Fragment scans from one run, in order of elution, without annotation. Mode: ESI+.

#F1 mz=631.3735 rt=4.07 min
Peak m/z	Abundance
99.0480	92
111.0459	85
129.1088	57
133.0896	251
137.0649	86
155.0748	192
173.0857	46
177.1169	126
180.1066	55
195.1302	64
200.1514	46
239.1521	54
243.1312	63
287.1580	45
300.1702	44
305.1674	45
315.1645	51
629.3334	999

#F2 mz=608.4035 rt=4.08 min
Peak m/z	Abundance
131.0731	65
133.0898	999
134.0931	64
175.1017	97
177.1166	612
178.1204	52
219.1287	26
221.1447	169
245.1164	44
265.1718	63
309.1976	45
327.2114	24
353.2284	26
371.2378	31
591.3756	173
592.3792	62
593.3818	29
608.4030	49

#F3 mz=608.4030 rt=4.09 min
Peak m/z	Abundance
117.0932	29
131.0754	56
133.0895	999
134.0940	55
175.1010	78
177.1164	502
178.1192	51
201.1280	55
219.1302	29
221.1436	94
245.1209	89
246.1234	33
265.1695	42
292.1004	32
309.1993	49
591.3755	116
592.3799	67
608.3983	55

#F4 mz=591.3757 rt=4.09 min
Peak m/z	Abundance
126.0613	81
129.1057	67
131.0750	69
133.0889	999
134.0925	144
136.0778	68
166.0888	66
175.0984	105
177.1156	377
215.1431	130
221.1420	105
223.1647	91
235.1120	74
245.1201	80
265.1679	85
271.1127	71
285.1260	139
573.2068	65

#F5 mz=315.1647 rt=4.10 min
Peak m/z	Abundance
120.0824	296
121.0910	340
145.0204	590
161.0637	527
177.0733	349
183.0884	359
189.0477	333
207.0605	504
218.1111	354
223.0829	345
229.0555	999
235.0961	395
243.0731	437
251.0858	412
255.0720	442
269.0930	338
277.0983	442
315.1628	506

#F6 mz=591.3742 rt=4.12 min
Peak m/z	Abundance
101.0765	221
120.0857	399
128.0705	231
133.0892	999
136.0811	424
156.0799	219
164.0777	221
177.1161	499
180.1086	366
201.1297	231
213.0966	228
219.1168	221
230.1449	254
291.1062	224
305.1426	268
316.1222	225
354.1232	243
544.2279	209

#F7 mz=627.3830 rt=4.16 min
Peak m/z	Abundance
120.0816	406
133.0895	352
139.0431	415
164.0750	318
173.1013	359
180.1096	454
205.0981	350
232.1048	320
243.1311	329
244.0979	348
245.1149	999
246.1247	315
249.1182	426
270.1864	927
319.1811	315
325.1547	297
569.3343	348
625.3234	341

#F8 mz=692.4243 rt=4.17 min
Peak m/z	Abundance
99.0472	138
111.0470	150
129.0581	113
131.0729	97
133.0893	999
155.0739	520
173.0842	160
175.1007	102
177.1160	511
199.1018	186
221.1426	113
261.1391	120
287.1548	113
305.1664	100
349.1942	117
675.3961	468
676.4017	174
692.4216	199

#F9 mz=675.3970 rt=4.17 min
Peak m/z	Abundance
99.0473	230
111.0461	293
125.0635	115
129.0569	91
131.0722	122
133.0885	999
151.1007	132
155.0741	518
173.0841	225
177.1162	399
199.1010	163
217.1126	94
221.1429	117
243.1288	155
287.1536	122
305.1675	117
673.3598	145
675.3923	84

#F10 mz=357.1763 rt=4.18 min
Peak m/z	Abundance
136.0792	207
138.0582	148
139.0555	155
152.0701	103
161.0679	222
180.0706	222
183.0805	145
189.0472	144
196.1007	999
197.1059	222
198.0796	262
199.0828	123
207.0576	144
233.0742	206
260.1130	126
277.1022	162
335.1613	163
357.1779	408

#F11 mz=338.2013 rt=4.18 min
Peak m/z	Abundance
99.0468	760
100.0544	462
122.0676	584
133.0885	607
163.0293	521
180.1081	639
193.1370	673
196.0932	746
199.1018	657
207.0582	539
233.0745	999
238.1596	862
249.1272	478
251.0860	723
277.1039	578
293.1515	457
315.1634	489
321.1322	462

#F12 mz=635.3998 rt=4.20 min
Peak m/z	Abundance
117.0952	54
131.0735	130
133.0886	999
134.0914	112
136.0817	40
164.0742	87
175.1001	76
177.1154	467
178.1191	59
180.1028	63
182.0832	89
183.0901	36
219.1285	43
221.1420	91
309.1835	54
311.1400	35
315.1401	98
335.1423	41

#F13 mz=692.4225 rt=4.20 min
Peak m/z	Abundance
89.0644	155
110.0731	161
111.0476	180
133.0878	999
137.0623	158
155.0724	392
156.0775	159
164.0739	447
173.0870	162
177.1158	643
180.1049	200
182.0838	724
199.0979	166
244.0977	158
261.1342	165
675.3948	354
689.3143	161
690.3134	186

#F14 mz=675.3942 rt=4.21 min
Peak m/z	Abundance
111.0465	76
120.0848	69
129.1073	61
133.0892	105
155.0742	112
164.0740	105
165.0807	51
173.0817	59
177.1176	83
180.1051	63
182.0846	150
183.0881	62
187.1082	90
239.1559	59
339.1450	56
347.1650	127
348.1669	64
673.3554	999

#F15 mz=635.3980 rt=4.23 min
Peak m/z	Abundance
120.0839	252
133.0883	999
136.0770	160
149.0640	170
164.0753	212
166.0885	349
177.1159	384
180.1043	397
182.0850	300
283.1535	170
291.1732	256
311.1487	279
315.1389	229
337.1258	222
339.1409	245
452.2289	370
478.2086	276
619.2877	177

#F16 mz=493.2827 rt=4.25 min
Peak m/z	Abundance
130.0665	44
145.1042	43
180.1041	100
263.1462	62
281.1315	46
305.1293	42
348.2031	84
368.2674	159
369.2684	42
395.2793	79
396.2821	48
397.2915	43
414.2530	168
415.2555	69
459.2482	44
475.2711	999
476.2746	260
477.2719	73

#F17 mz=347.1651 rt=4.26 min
Peak m/z	Abundance
105.0714	344
130.0701	454
138.0903	346
148.0752	322
160.0490	341
161.0619	336
161.1056	322
166.0631	440
180.1055	999
182.0654	344
189.0702	354
194.0884	430
204.0685	325
218.1218	416
255.1205	443
267.0727	346
330.1236	478
347.1668	362

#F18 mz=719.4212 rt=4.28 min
Peak m/z	Abundance
99.0455	173
111.0455	309
129.0568	137
131.0723	94
133.0884	999
137.0628	100
155.0732	525
173.0825	226
175.0988	140
177.1154	453
199.0999	171
217.1097	100
221.1421	140
243.1281	117
261.1369	133
287.1523	160
331.1811	110
719.4198	90

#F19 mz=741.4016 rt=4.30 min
Peak m/z	Abundance
133.0882	7
741.4017	999

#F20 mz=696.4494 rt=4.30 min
Peak m/z	Abundance
89.0638	27
131.0723	91
133.0882	999
134.0916	57
175.0993	117
177.1149	633
178.1171	72
219.1269	31
221.1416	138
222.1445	31
223.1535	35
265.1684	85
309.1954	57
353.2200	44
397.2487	35
679.4224	141
680.4251	87
696.4514	175

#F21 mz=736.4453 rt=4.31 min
Peak m/z	Abundance
99.0492	184
111.0470	167
133.0878	999
155.0714	556
173.0864	218
175.0992	138
177.1143	689
180.1028	166
199.0970	163
219.1282	174
221.1421	276
261.1338	186
375.2116	143
388.2161	139
719.4188	598
720.4170	184
733.3522	159
736.4358	254

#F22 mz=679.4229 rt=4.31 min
Peak m/z	Abundance
89.0632	39
117.0943	47
131.0707	43
133.0883	999
134.0906	92
159.1002	45
175.0998	116
177.1147	367
178.1176	75
180.1017	42
221.1411	131
229.1548	47
283.0684	40
343.1701	935
344.1733	245
510.2292	109
511.2382	120
677.3443	41

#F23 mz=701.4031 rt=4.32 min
Peak m/z	Abundance
180.1057	6
698.3704	18
699.3076	5
699.3763	10
701.4036	999

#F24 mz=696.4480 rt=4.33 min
Peak m/z	Abundance
117.0940	82
131.0721	109
133.0872	999
134.0929	112
156.0799	72
175.0989	141
177.1140	659
179.1330	61
180.1031	97
221.1402	177
265.1705	115
347.1881	322
348.1905	171
353.2252	97
373.1424	70
679.4219	195
680.4136	76
696.4449	182

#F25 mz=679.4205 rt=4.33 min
Peak m/z	Abundance
133.0873	419
136.0758	86
147.0466	128
177.1137	244
180.1017	123
181.0496	79
196.0976	110
201.1208	89
215.1430	75
223.1545	78
343.1686	999
344.1724	237
345.1744	75
347.1892	548
348.1897	106
510.2239	93
511.2404	87
662.3199	98

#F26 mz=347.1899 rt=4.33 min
Peak m/z	Abundance
117.0723	55
119.0506	45
119.0881	52
123.0445	45
129.0685	48
137.0607	114
147.0460	999
148.0487	95
161.0615	299
162.0648	51
187.0754	49
213.0944	66
237.1272	60
249.1284	60
251.1059	61
265.1272	61
293.1592	78
347.1899	263

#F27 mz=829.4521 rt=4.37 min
Peak m/z	Abundance
110.0700	24
130.0872	22
133.0880	29
136.0782	25
155.0764	20
177.1174	22
178.1197	20
180.1052	36
181.0516	26
215.1446	37
216.1442	21
229.1489	20
229.1686	19
311.1509	19
401.2050	23
417.1500	20
503.2020	21
829.4506	999

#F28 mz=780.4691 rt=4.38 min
Peak m/z	Abundance
99.0455	152
111.0456	145
131.0706	118
133.0877	999
155.0719	374
173.0831	220
175.0988	103
177.1139	670
199.0983	130
217.1093	100
221.1406	131
243.1259	112
261.1357	108
287.1517	116
305.1602	111
763.4432	443
764.4438	194
780.4673	213

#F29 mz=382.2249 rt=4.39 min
Peak m/z	Abundance
99.0462	804
100.0504	264
107.0482	195
109.0660	181
111.0456	999
120.0832	253
122.0658	170
125.0629	390
129.0563	334
133.0869	986
137.0613	280
144.0804	403
155.0713	625
173.0838	415
177.1137	434
180.1056	517
199.1008	215
238.1093	351

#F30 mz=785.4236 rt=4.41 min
Peak m/z	Abundance
116.0715	6
125.0601	11
133.0866	13
134.0963	5
137.0570	6
155.0797	5
180.1034	13
204.1068	5
239.1221	6
272.0989	5
279.1120	7
399.2276	6
401.2112	6
535.2349	7
782.2633	5
785.4244	999

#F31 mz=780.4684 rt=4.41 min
Peak m/z	Abundance
99.0432	223
111.0423	214
133.0872	999
155.0726	555
156.0748	145
175.0984	215
177.1131	616
180.1035	398
217.1074	176
243.1269	197
261.1375	200
291.1722	144
303.1727	148
763.4416	314
764.4426	148
778.2948	164
778.3778	210
780.4589	154

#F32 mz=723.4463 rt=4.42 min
Peak m/z	Abundance
111.0420	55
117.0923	45
131.0723	118
133.0872	999
136.0758	52
175.0997	138
177.1132	570
178.1166	77
180.1041	123
181.1093	44
219.1245	87
221.1419	100
223.1552	46
239.1451	44
243.1346	51
276.0998	51
291.1714	68
720.2753	49

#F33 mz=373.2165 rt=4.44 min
Peak m/z	Abundance
100.0225	250
107.0875	299
120.0821	669
133.0902	438
150.0865	269
170.0599	301
174.1294	254
177.0597	293
180.1016	999
190.0837	313
204.1024	334
217.0928	269
227.0701	330
234.1149	303
238.0829	258
246.1281	295
277.1090	289
297.1573	250

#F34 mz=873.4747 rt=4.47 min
Peak m/z	Abundance
120.0813	61
126.0945	46
156.0802	45
180.1059	75
187.1486	43
229.1537	42
235.1188	59
240.0918	45
243.1329	46
249.1373	42
276.1100	62
281.1152	47
328.1805	50
429.2350	42
459.2125	48
530.2821	41
559.1673	41
873.4709	999

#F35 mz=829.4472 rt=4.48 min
Peak m/z	Abundance
133.0863	8
829.4483	999

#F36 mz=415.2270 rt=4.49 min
Peak m/z	Abundance
99.0458	551
111.0461	392
129.0563	322
133.0863	751
144.0788	275
155.0727	287
159.0940	526
180.1025	352
261.1314	528
288.1254	507
303.1430	362
305.1591	607
331.1753	512
347.1687	960
349.1854	565
375.2007	525
391.1958	999
393.2104	885

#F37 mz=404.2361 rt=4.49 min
Peak m/z	Abundance
99.0446	999
100.0524	504
109.0648	440
111.0452	786
122.0643	543
125.0600	441
129.0561	474
131.0706	261
133.0870	785
137.0606	363
144.0785	633
155.0700	860
173.0807	255
177.1131	367
180.1026	317
199.0987	266
206.1182	241
233.0719	273

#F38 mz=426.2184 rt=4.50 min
Peak m/z	Abundance
120.0828	184
124.0757	182
130.0664	160
130.0866	160
138.0936	125
144.0823	164
150.0951	157
166.0852	171
180.1031	612
210.1141	339
245.0901	159
281.1526	200
282.1302	127
304.1400	399
391.1948	127
424.1810	151
424.2157	156
426.2165	999

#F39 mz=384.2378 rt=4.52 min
Peak m/z	Abundance
102.0683	560
111.0751	145
120.0791	196
124.0816	186
126.0921	205
133.0871	999
139.0363	156
156.0863	144
168.0990	146
177.0556	137
177.1136	224
180.1016	438
182.0889	135
190.0843	145
205.0577	162
260.1284	340
287.0755	145
308.0928	175

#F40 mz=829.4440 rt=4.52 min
Peak m/z	Abundance
130.0873	22
131.0696	21
133.0849	25
164.0740	25
180.1029	72
181.0546	29
182.0809	70
187.1065	21
191.0714	22
227.1394	26
298.1792	20
305.1844	31
350.1338	24
479.1953	28
511.0973	23
826.3553	31
827.4096	20
829.4453	999

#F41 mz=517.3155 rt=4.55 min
Peak m/z	Abundance
110.0723	367
116.0714	59
120.0793	54
130.0865	47
162.1004	69
165.0565	68
178.0884	47
180.1033	136
192.1143	53
207.1238	100
208.1074	79
213.1347	170
225.1351	999
226.1365	114
233.0684	47
249.1150	57
342.1300	50
517.3137	435

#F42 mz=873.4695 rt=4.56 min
Peak m/z	Abundance
133.0854	10
177.1131	5
873.4719	999

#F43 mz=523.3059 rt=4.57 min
Peak m/z	Abundance
111.0445	526
131.0696	205
133.0861	999
134.0879	171
137.0616	371
153.0552	185
155.0701	490
168.1048	217
177.1126	528
180.1015	724
181.1008	174
195.1237	230
199.0966	236
202.0676	211
210.0869	242
239.1496	222
243.1230	174
287.1489	381

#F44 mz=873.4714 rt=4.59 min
Peak m/z	Abundance
131.0748	5
133.0856	10
136.0758	5
155.0697	8
168.1030	5
175.0961	6
177.1148	9
179.1234	6
180.1040	13
181.0557	5
240.0875	6
307.1543	5
333.1888	5
403.1938	7
420.2220	6
549.1394	5
870.3884	7
873.4717	999

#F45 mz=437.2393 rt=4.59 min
Peak m/z	Abundance
99.0453	545
126.0920	280
133.0846	534
155.0711	321
180.1025	999
181.1037	293
192.1026	390
204.1058	291
251.1239	317
255.1058	290
287.1583	283
303.1409	296
305.1582	345
347.1658	470
349.1882	370
375.2023	358
391.1988	546
435.2216	473

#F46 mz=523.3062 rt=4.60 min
Peak m/z	Abundance
111.0438	431
120.0804	333
133.0867	999
137.0598	534
150.0936	252
155.0694	434
166.0933	321
177.1117	341
180.1012	844
181.0992	350
195.1193	405
199.0978	320
220.0909	370
221.1400	278
233.1639	278
244.1273	380
303.1733	312
346.1597	298

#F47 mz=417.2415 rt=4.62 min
Peak m/z	Abundance
124.0755	177
130.0652	221
133.0872	711
143.1183	242
144.0784	248
156.0771	165
159.0937	435
177.1104	465
180.1016	999
187.0895	164
188.0729	197
193.0997	218
253.1142	182
258.1630	204
272.1411	273
294.1130	152
343.1712	154
347.1718	172

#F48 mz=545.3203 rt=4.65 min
Peak m/z	Abundance
99.0460	149
111.0453	286
113.0604	205
133.0864	999
134.0888	94
137.0600	222
155.0714	232
177.1136	429
180.1017	346
195.1235	121
199.0977	197
202.1331	93
229.1244	91
239.1470	151
243.1224	221
287.1489	148
288.1536	100
331.1728	153

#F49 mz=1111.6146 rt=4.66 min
Peak m/z	Abundance
111.0408	12
133.0856	39
155.0726	21
177.1124	28
180.1027	15
182.0827	17
244.1258	24
284.1193	12
287.1506	30
288.1529	24
305.1831	20
375.2047	22
420.2347	16
562.2741	12
1091.6443	16
1107.6449	16
1108.6589	20
1111.6135	999

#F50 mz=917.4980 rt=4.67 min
Peak m/z	Abundance
133.0866	24
155.0712	12
164.0742	13
166.0890	8
178.1145	9
180.1032	21
222.1324	9
235.1046	8
261.1414	10
305.1881	47
347.1652	9
401.2050	11
583.3067	10
617.1917	14
715.1425	9
715.3367	9
913.5741	11
917.4991	999

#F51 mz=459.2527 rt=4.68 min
Peak m/z	Abundance
99.0440	250
133.0894	251
147.1148	200
155.0685	260
168.1049	253
180.1009	335
221.1063	304
261.1305	237
293.1318	235
294.1396	999
305.1609	348
331.1687	326
349.1873	273
391.1955	299
393.2136	336
419.2267	293
435.2198	295
437.2364	407

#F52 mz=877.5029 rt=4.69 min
Peak m/z	Abundance
133.0871	23
134.0915	7
166.0937	6
168.1024	8
175.0944	5
177.1120	22
180.1036	15
182.0844	5
257.0748	5
258.1106	5
289.1729	5
298.1294	8
305.1887	14
355.1582	5
873.4714	42
874.4796	45
875.4753	25
877.5048	999

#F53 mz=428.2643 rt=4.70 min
Peak m/z	Abundance
102.0687	395
111.0419	170
117.0600	147
124.0796	311
129.1065	173
130.0638	181
133.0860	999
134.0950	163
166.0887	214
173.0497	146
180.1017	728
188.0695	144
191.0590	224
197.1292	168
215.0729	158
234.1238	173
304.1222	198
426.2119	159

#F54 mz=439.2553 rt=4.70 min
Peak m/z	Abundance
110.0730	317
120.0826	609
121.0665	238
133.0864	999
136.0759	250
144.0797	409
156.0765	487
168.1022	224
177.1121	658
179.1030	217
180.1034	836
192.1026	294
215.1408	217
221.1369	313
240.0962	215
317.1542	231
378.1040	228
435.2208	231

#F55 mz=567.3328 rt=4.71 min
Peak m/z	Abundance
111.0448	282
131.0721	131
133.0863	999
134.0905	152
137.0606	231
155.0715	291
157.0858	126
175.0959	140
177.1129	464
180.1032	236
195.1227	177
199.0965	295
239.1492	158
243.1236	231
287.1505	146
331.1778	213
375.2029	128
564.2939	153

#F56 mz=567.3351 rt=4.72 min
Peak m/z	Abundance
95.0506	106
111.0448	385
113.0597	286
133.0867	999
137.0603	207
155.0698	262
164.0704	113
177.1123	512
180.1031	221
195.1230	172
199.0978	322
201.1163	112
239.1500	164
243.1256	294
287.1482	146
327.2040	120
331.1795	146
564.7937	153

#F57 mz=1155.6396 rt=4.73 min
Peak m/z	Abundance
111.0424	14
133.0867	35
137.0593	12
155.0729	15
177.1104	21
180.1014	24
201.1122	13
228.0983	13
243.1204	15
287.1472	34
301.1424	14
305.1869	18
331.1777	25
332.1771	12
375.2022	11
419.2307	13
1151.7014	19
1155.6426	999

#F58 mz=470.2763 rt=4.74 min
Peak m/z	Abundance
99.0453	675
100.0527	428
111.0457	538
122.0653	245
129.0571	182
133.0866	999
137.0606	284
144.0796	298
155.0718	397
164.0728	180
166.0899	271
168.0786	195
173.0834	242
177.1140	464
180.1039	386
182.0913	246
301.1634	217
347.1700	790

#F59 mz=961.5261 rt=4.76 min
Peak m/z	Abundance
111.0467	22
117.0947	43
133.0867	65
148.0637	22
175.0990	27
177.1138	27
180.1014	76
182.0811	22
187.1078	22
305.1856	36
320.1444	20
340.0999	20
343.1273	20
472.2354	21
626.3209	22
940.5649	24
958.1646	21
961.5277	999

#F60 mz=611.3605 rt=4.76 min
Peak m/z	Abundance
133.0869	351
180.1020	190
343.1673	999
344.1753	831
345.1816	626
346.1838	148
466.2346	149
468.2522	135
469.2607	127
470.2673	525
471.2728	175
486.2620	435
487.2654	141
565.3068	122
591.3182	231
608.3227	460
608.8240	528
609.3292	574

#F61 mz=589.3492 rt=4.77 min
Peak m/z	Abundance
99.0441	102
111.0450	261
113.0598	152
133.0874	999
137.0608	177
155.0718	265
175.0981	87
177.1132	406
180.1009	157
195.1232	140
199.0967	188
239.1482	95
243.1238	176
287.1499	130
331.1783	131
375.2034	83
586.3069	103
586.8076	101

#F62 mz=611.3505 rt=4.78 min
Peak m/z	Abundance
133.0863	208
180.1032	160
343.1677	806
344.1745	852
345.1829	999
346.1867	188
466.2365	192
468.2517	170
469.2591	149
470.2692	895
471.2709	323
486.2631	713
487.2647	240
565.3091	121
591.3237	154
608.3224	443
608.8258	481
609.3312	571

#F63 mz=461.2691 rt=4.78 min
Peak m/z	Abundance
120.0819	75
126.0947	88
129.1051	62
130.0870	54
133.0862	305
144.0774	140
146.0937	58
157.0614	58
166.0870	69
168.0771	140
177.1156	102
180.1020	999
181.1071	114
206.1178	61
207.1143	258
235.1059	58
305.1575	68
338.1581	54

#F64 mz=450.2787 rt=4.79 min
Peak m/z	Abundance
108.0784	239
120.0815	813
133.0891	309
143.1204	454
150.0981	276
159.0930	245
160.0777	290
166.0857	484
168.1032	567
170.0595	282
171.1149	553
180.1021	999
187.0812	254
213.1413	248
309.0939	234
326.1261	248
329.1802	301
448.2392	289

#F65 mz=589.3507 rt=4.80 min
Peak m/z	Abundance
95.0497	77
111.0450	163
133.0872	999
134.0898	121
137.0610	100
155.0716	210
175.0988	88
177.1140	288
180.1053	98
183.1506	86
195.1223	107
199.0973	105
239.1518	99
243.1229	101
283.1756	139
287.1507	129
331.1743	84
586.8143	95

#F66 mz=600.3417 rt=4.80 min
Peak m/z	Abundance
111.0458	304
133.0865	957
177.1132	555
180.1029	492
217.1059	587
243.1252	300
261.1335	759
305.1581	579
349.1884	783
350.1855	283
393.2118	999
394.2182	367
437.2402	983
438.2436	243
473.2558	277
481.2664	774
482.2686	248
525.2952	380

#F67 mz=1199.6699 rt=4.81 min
Peak m/z	Abundance
116.0743	13
133.0871	49
145.0513	16
155.0711	20
166.0952	15
168.1053	18
175.0952	15
177.1129	34
180.1025	29
221.1402	16
236.1280	13
287.1505	21
291.1697	14
306.1891	13
331.1804	17
375.2051	28
631.7885	13
1199.6720	999

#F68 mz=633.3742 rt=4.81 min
Peak m/z	Abundance
111.0451	265
133.0871	999
137.0608	146
155.0713	288
177.1124	582
180.1026	204
195.1241	184
199.0966	171
239.1501	178
243.1256	210
287.1505	206
331.1789	178
343.1675	770
344.1738	260
419.2318	166
630.3369	577
630.8383	593
631.3388	326

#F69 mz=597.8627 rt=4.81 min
Peak m/z	Abundance
111.0447	159
133.0872	999
155.0708	250
177.1132	395
180.1023	570
239.1488	163
243.1252	178
261.1322	385
292.0984	768
305.1588	304
345.1865	167
349.1880	407
393.2126	533
437.2375	580
470.2687	291
472.2543	259
481.2657	361
525.2892	292

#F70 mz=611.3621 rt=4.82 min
Peak m/z	Abundance
111.0453	76
133.0881	317
137.0610	63
142.0888	89
155.0719	92
166.0883	73
177.1136	118
180.1035	89
199.1008	66
243.1276	75
344.1765	86
345.1866	897
346.1891	207
470.2726	999
471.2761	319
486.2674	663
487.2703	208
488.2736	60

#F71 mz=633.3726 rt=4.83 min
Peak m/z	Abundance
133.0877	353
155.0715	100
177.1143	143
180.1033	91
199.0996	67
261.1350	78
343.1696	999
344.1743	290
349.1885	103
375.2046	63
437.2420	80
466.2376	71
467.2466	120
511.2327	63
630.3398	592
630.8428	568
631.3434	332
631.8438	106

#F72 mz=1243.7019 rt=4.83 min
Peak m/z	Abundance
133.0881	55
134.0898	9
155.0705	11
175.1005	12
177.1142	30
178.1143	9
219.1260	13
243.1256	12
244.1278	12
287.1500	24
331.1824	24
375.2059	17
419.2341	22
420.2403	10
1238.7517	10
1239.7140	15
1239.7578	19
1243.7039	999

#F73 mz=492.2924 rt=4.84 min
Peak m/z	Abundance
120.0819	302
133.0868	999
144.0779	690
159.0919	256
162.0940	278
166.0895	369
177.1137	714
178.1191	240
180.1037	902
188.1066	319
221.1380	297
229.1551	300
233.0721	475
240.1132	324
262.1272	236
293.1895	239
469.2472	365
490.2491	286

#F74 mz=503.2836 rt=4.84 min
Peak m/z	Abundance
110.0732	193
120.0819	304
133.0869	470
136.0770	170
138.0906	168
155.0702	160
159.0968	185
164.0849	229
166.0917	181
168.1037	216
180.1052	999
194.0794	180
210.0909	516
331.1707	168
359.1269	175
377.1833	176
378.1932	175
380.1486	181

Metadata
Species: Homo sapiens
Instrument: maXis
Study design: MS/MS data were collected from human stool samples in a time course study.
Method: maXis instrument, MS/MS
Material: stool
Project: Human Stool Study from Human Stool
